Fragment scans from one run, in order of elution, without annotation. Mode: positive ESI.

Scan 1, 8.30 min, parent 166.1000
strong (>30%): 166.100 124.088
medium (5-30%): 125.088 84.045
weak (<5%): 151.012 150.037 148.088 125.070 107.054

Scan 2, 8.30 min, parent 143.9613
strong (>30%): 121.968
medium (5-30%): 136.991 134.984 131.965 127.033 117.981 103.957 101.074 84.044
weak (<5%): 85.043 85.028

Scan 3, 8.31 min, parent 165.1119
strong (>30%): 124.089
medium (5-30%): 125.072
weak (<5%): 149.083 148.088 136.116 123.093 118.947

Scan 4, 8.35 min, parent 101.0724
strong (>30%): 101.072
medium (5-30%): 83.088
weak (<5%): 98.011 84.090

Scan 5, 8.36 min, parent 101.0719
strong (>30%): 101.072
medium (5-30%): 83.087

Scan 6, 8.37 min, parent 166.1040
strong (>30%): 166.100 124.089
medium (5-30%): 148.092 125.089
weak (<5%): 149.090 123.086 83.064 81.041 79.054

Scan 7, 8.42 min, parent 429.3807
strong (>30%): 429.381 427.311
medium (5-30%): 427.262 427.187 427.157 414.682 387.172 369.322 332.302 327.096 311.300 311.146 284.815 260.862 260.118 242.859 233.084 216.107 209.029 179.101 169.041 149.070 145.106 140.912 97.068 90.980 87.977 80.949

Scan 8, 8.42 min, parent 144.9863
strong (>30%): 121.968
medium (5-30%): 144.983 131.966 123.967 104.048
weak (<5%): 121.871

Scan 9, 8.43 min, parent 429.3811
strong (>30%): 429.380
medium (5-30%): 427.311 427.243 412.371 411.374 226.956 226.931 175.115 152.007 90.978 81.072
weak (<5%): 393.349 343.771 315.903 303.283 302.914 272.203 233.023 220.886 202.093 192.072 191.085 184.895 170.027 155.086 145.103 100.119 80.950

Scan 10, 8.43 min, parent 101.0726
strong (>30%): 101.072
medium (5-30%): 83.087

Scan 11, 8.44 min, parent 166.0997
strong (>30%): 166.102 124.090
medium (5-30%): 148.093 125.090
weak (<5%): 150.074 122.073 107.065 84.045 81.044

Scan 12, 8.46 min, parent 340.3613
strong (>30%): 340.358 338.110
medium (5-30%): 291.968 80.946
weak (<5%): 338.052 338.009 337.111 321.308 321.205 290.890 281.141 255.133 236.136 216.922 204.017 200.202 195.176 190.901 184.851 163.085 149.065 148.926 123.123 119.907 100.076 83.088 81.042

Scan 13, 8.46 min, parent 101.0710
strong (>30%): 101.072
weak (<5%): 98.003

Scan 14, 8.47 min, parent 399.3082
strong (>30%): 399.313
medium (5-30%): 397.746 397.297 381.193 379.291 367.004 320.274 233.029 224.211 209.086 207.105 184.891 175.015 159.968 152.007 137.031 85.028 82.941
weak (<5%): 380.310 369.156 281.139 273.940 266.902 231.118 90.975 81.070

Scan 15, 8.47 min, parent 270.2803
strong (>30%): 270.284
medium (5-30%): 268.748 230.144 229.091 225.128 203.058 135.003 131.061
weak (<5%): 254.101 231.121 213.102 212.043 189.116 177.096 167.112 162.132 148.088

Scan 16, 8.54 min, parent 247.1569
strong (>30%): 124.087
medium (5-30%): 247.159 206.138 189.122 165.112 148.086 125.087 80.951
weak (<5%): 232.104 230.126 229.073 187.095 186.089 136.088 83.060

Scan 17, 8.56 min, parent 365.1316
strong (>30%): 226.951 158.964 90.976
medium (5-30%): 305.065 299.093 295.109 246.194 244.849 244.096 243.100 239.160 227.951 224.106 190.905 190.048 189.081 184.893 174.092 171.087 144.076 140.968 104.009 82.940

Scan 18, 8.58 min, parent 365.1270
strong (>30%): 348.231 333.140 330.304 318.042 261.860 251.042 233.046 226.954 184.888 169.031 158.965 137.059 90.978
medium (5-30%): 350.347 239.070 164.924 111.098 109.091 80.949

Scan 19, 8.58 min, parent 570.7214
strong (>30%): 570.722
medium (5-30%): 568.987 568.567 568.479 541.284 522.004 496.334 402.863 378.881 346.737 337.046 322.018 317.330 311.904 295.893 252.872 247.832 242.843 233.036 226.950 209.101 204.154 186.119 175.128 117.091

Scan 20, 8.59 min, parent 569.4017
strong (>30%): 567.869 566.486 505.428 499.841 454.786 450.206 446.302 343.772 337.108 333.215 330.162 315.333 313.203 311.315 301.304 284.817 244.165 233.174 226.948 217.020 175.132 175.069 162.906 133.081 117.090 115.076 95.069 90.982

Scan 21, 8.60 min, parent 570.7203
strong (>30%): 570.718
medium (5-30%): 568.566 81.032
weak (<5%): 568.398 568.258 563.713 553.434 530.995 466.851 424.734 395.351 389.113 337.108 331.214 320.216 300.291 291.212 273.185 254.828 222.988 215.149 184.889 168.043 122.016 101.095 101.070

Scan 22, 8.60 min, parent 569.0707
strong (>30%): 567.403 567.367 555.400 514.903 496.845 447.298 389.244 362.928 353.271 315.690 313.204 283.290 244.166 234.001 226.955 184.886 117.092
medium (5-30%): 532.696 370.809 311.210 284.801 282.268 279.985 273.194 226.875 221.972 158.968 157.103

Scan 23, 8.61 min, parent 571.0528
strong (>30%): 571.056
medium (5-30%): 569.311 568.576 343.217 295.892 233.027 186.124 184.887 117.091 99.080 87.042 81.029
weak (<5%): 569.404 568.640 552.535 383.915 337.108 321.907 314.192 313.197 273.193 247.825 215.140 175.132 157.113

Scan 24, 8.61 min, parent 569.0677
strong (>30%): 567.410 567.351 567.290 566.559 555.043 487.321 420.798 402.170 380.745 362.928 352.807 341.156 323.171 316.922 310.310 300.266 294.952 247.829 233.184 231.174 226.950 215.164 186.123 175.140 117.099 81.032

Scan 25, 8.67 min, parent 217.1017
strong (>30%): 217.105
medium (5-30%): 148.110 147.124 90.976 80.947
weak (<5%): 201.132 189.094 175.953 173.094 149.071 143.072 136.088 134.067 110.070

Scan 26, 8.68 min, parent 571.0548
strong (>30%): 571.054
medium (5-30%): 569.451 568.566 568.355 553.868 504.457 488.335 487.346 423.137 321.242 313.202 302.825 283.286 267.849 255.232 244.165 226.956 211.028 200.952 195.100 186.126 178.009 175.132 117.092 110.039 87.979 87.047 81.031

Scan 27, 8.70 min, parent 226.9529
strong (>30%): 158.963 90.977
medium (5-30%): 211.096 200.080 198.983 168.043 162.965 153.093 145.954 126.968 96.920

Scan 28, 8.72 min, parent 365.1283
strong (>30%): 226.950 184.892 158.965 95.094 90.978
medium (5-30%): 363.267 363.176 349.307 336.213 329.204 318.979 303.078 298.859 296.928 293.140 252.883 243.104 240.126 237.115 234.106 220.108 211.058 191.011 185.892 164.053 148.009 100.084 87.042

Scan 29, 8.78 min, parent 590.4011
strong (>30%): 590.402 588.550 587.550
medium (5-30%): 588.891 588.383 587.464 587.424 310.314 215.144 186.125 117.091 81.029
weak (<5%): 587.354 585.922 563.370 494.896 305.870 302.214 291.212 247.829 244.167 200.950 175.132 157.105 101.096 87.042

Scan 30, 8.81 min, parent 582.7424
strong (>30%): 580.527 543.377 497.339 445.168 436.957 409.276 367.025 360.247 302.213 263.236 244.845 244.162 236.931 215.147 195.969 186.120 185.156 175.130 165.129 158.938 157.130 148.051 139.145 117.092 106.964 99.082 87.028 81.030

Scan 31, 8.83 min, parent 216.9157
strong (>30%): 189.104 173.988 90.975 80.950
medium (5-30%): 163.083 160.047 157.025

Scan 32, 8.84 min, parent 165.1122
strong (>30%): 165.115 124.087
medium (5-30%): 148.088 125.082 107.059 83.059
weak (<5%): 137.104 137.052 126.077 123.069 85.036 81.044

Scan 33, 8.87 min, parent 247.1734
strong (>30%): 124.086
medium (5-30%): 206.142 148.085
weak (<5%): 230.140 165.075 163.095 148.017 125.073

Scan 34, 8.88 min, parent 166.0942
strong (>30%): 166.098 124.087
medium (5-30%): 125.069
weak (<5%): 150.084 149.080 148.083 141.932 125.088

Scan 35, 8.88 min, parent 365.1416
strong (>30%): 309.125 226.954 191.026 159.965 158.961 90.976
medium (5-30%): 363.166 363.135 349.158 331.193 329.314 323.149 321.173 319.110 306.122 298.973 270.884 243.099 242.026 191.903 184.890 182.882 168.030 162.993 151.010 123.039 100.113 82.946

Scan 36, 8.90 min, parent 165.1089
strong (>30%): 124.086
medium (5-30%): 148.088 84.045
weak (<5%): 149.091 125.083 125.072 124.029 123.089 116.978 83.060

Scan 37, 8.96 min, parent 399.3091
strong (>30%): 399.310
medium (5-30%): 397.294 397.187 184.890
weak (<5%): 357.161 352.963 352.879 332.959 330.984 329.197 318.997 302.129 299.081 295.894 284.834 284.817 271.120 267.895 253.148 237.146 211.054 168.949 158.966 151.008 147.005 139.005 107.962 83.049

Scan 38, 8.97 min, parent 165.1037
strong (>30%): 124.087
medium (5-30%): 148.089 147.093 125.080 123.095 121.077 109.066 107.061 83.062
weak (<5%): 163.064 138.101 119.975 103.079 95.056 81.038

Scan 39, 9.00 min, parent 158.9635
strong (>30%): 90.976
medium (5-30%): 88.050

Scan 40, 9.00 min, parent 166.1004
strong (>30%): 166.097 124.087
medium (5-30%): 148.087 125.088 125.072 107.059
weak (<5%): 84.046 83.062

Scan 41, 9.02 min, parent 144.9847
strong (>30%): 121.966
medium (5-30%): 144.984 131.963 123.966
weak (<5%): 104.045 103.955

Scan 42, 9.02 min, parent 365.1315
strong (>30%): 365.136
medium (5-30%): 226.948 184.895 158.962 90.977
weak (<5%): 363.178 363.140 363.116 335.115 326.152 321.175 320.864 291.141 289.124 284.303 280.118 265.132 252.877 244.847 233.948 229.074 223.043 186.889 162.997 160.969 158.104 127.039

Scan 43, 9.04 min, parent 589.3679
strong (>30%): 587.550
medium (5-30%): 494.891 184.889
weak (<5%): 587.420 352.891 87.041

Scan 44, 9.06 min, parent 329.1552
strong (>30%): 329.157
medium (5-30%): 327.238 327.192 327.134 284.159 284.116 283.156 282.171 281.058 268.166 265.895 255.117 253.068 252.989 242.132 235.216 211.099 191.014 165.119 158.957 149.059 138.065 124.087 101.050 90.977 89.061

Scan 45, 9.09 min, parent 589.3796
strong (>30%): 587.549
medium (5-30%): 587.455 587.381 263.956 157.122
weak (<5%): 531.663 496.894 435.825 338.108 331.946 287.040 284.814 258.233 233.021 139.079

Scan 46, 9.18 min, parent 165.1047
strong (>30%): 124.087
medium (5-30%): 148.087 125.069 107.063 84.045
weak (<5%): 149.081 137.066

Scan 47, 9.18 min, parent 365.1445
strong (>30%): 243.101 226.952 158.965 90.975
medium (5-30%): 363.287 363.209 363.179 363.004 361.706 336.057 332.848 319.281 299.882 294.999 279.155 253.139 252.873 230.991 223.091 213.987 205.055 195.122 184.890 183.117 159.968 128.959 80.947

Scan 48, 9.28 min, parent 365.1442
strong (>30%): 226.950 158.971 90.976
medium (5-30%): 363.220 363.158 363.059 345.334 314.986 296.863 277.114 276.075 265.139 261.127 251.045 249.112 235.970 230.989 229.004 227.955 227.008 224.066 191.016 184.890 174.115 168.034 132.990 120.974 113.060

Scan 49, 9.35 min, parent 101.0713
strong (>30%): 101.070
weak (<5%): 83.084

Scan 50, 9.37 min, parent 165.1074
strong (>30%): 124.087
medium (5-30%): 148.086 125.087 125.070 123.068 107.061
weak (<5%): 153.954 150.117 149.074 147.090 133.899 118.965 83.060 80.057

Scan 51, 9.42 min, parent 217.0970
strong (>30%): 90.972 82.947 80.947
medium (5-30%): 200.114 178.098 177.102 176.102 176.080 175.120 158.068 148.934 148.084 145.089 103.039

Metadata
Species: Homo sapiens
Acquired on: impact
Preparation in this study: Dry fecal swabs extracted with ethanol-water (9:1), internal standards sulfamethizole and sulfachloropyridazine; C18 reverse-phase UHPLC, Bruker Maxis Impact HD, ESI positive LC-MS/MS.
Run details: method: C18 reverse phase, ESI positive, Maxis Impact HD; material: feces; clinical group: healthy; extract: ethanol-water (9:1); time: day 24
Dataset: Malawi Legume Study
